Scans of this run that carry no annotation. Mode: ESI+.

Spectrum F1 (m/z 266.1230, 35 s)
MZ,Rel. Int.
142.982,0.11
156.998,0.45
159.013,0.07
185.029,0.19
197.029,0.23
199.044,0.85
241.091,1.00
243.107,0.27

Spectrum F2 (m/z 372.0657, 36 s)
MZ,Rel. Int.
67.889,0.18
73.048,0.37
91.058,1.00
92.057,0.18
92.061,0.08
98.985,0.25
174.992,0.22
285.010,0.22
286.009,0.42
356.071,0.15

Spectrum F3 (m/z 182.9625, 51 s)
MZ,Rel. Int.
116.989,0.06
134.999,0.43
144.983,0.10
153.009,0.36
154.967,0.06
162.994,1.00
172.978,0.43

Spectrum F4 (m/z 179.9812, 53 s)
MZ,Rel. Int.
59.050,0.11
78.956,0.09
120.003,1.00
120.089,0.11
135.977,0.45
138.072,0.25
162.064,0.78
162.099,0.23
163.047,0.09
179.981,0.10

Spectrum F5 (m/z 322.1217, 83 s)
MZ,Rel. Int.
127.033,1.00
138.055,0.11
139.032,0.05
230.087,0.20
304.111,0.85

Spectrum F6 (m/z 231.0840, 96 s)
MZ,Rel. Int.
68.050,0.12
82.104,0.03
84.960,0.07
96.006,0.06
141.160,0.04
192.911,0.04
231.084,1.00

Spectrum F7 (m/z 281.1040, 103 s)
MZ,Rel. Int.
243.111,0.34
245.127,1.00
261.137,0.07
281.102,0.12

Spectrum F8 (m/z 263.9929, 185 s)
MZ,Rel. Int.
60.072,0.06
127.033,1.00
128.040,0.42
154.043,0.15
155.051,0.49
156.059,0.92
199.041,0.07
239.096,0.12
239.928,0.06
263.993,0.77

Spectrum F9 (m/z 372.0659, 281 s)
MZ,Rel. Int.
73.048,0.36
89.060,0.08
91.058,1.00
92.057,0.07
92.061,0.05
98.985,0.16
174.992,0.07
285.010,0.27
286.009,0.52
356.070,0.16

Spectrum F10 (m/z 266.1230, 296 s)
MZ,Rel. Int.
142.982,0.13
156.998,0.48
159.013,0.08
185.029,0.22
197.029,0.25
199.044,0.79
241.091,1.00
243.107,0.18

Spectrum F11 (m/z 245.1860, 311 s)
MZ,Rel. Int.
86.097,1.00
126.055,0.05
132.102,0.04
144.081,0.14
227.085,0.36

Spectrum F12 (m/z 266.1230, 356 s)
MZ,Rel. Int.
120.081,0.55
142.982,0.13
156.998,0.35
166.086,0.13
185.029,0.05
197.028,0.19
199.045,0.79
202.086,0.24
241.091,1.00
243.107,0.24

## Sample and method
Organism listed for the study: Bathymodiolus antarcticus|1684310
MS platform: Q Exactive
Preparation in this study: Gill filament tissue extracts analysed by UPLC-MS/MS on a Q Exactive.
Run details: material: gill filament
Study: MetaboLights MTBLS746 - GNPS Spatial metabolomics of in situ, host-microbe interactions (UPLC-MS/MS assay)
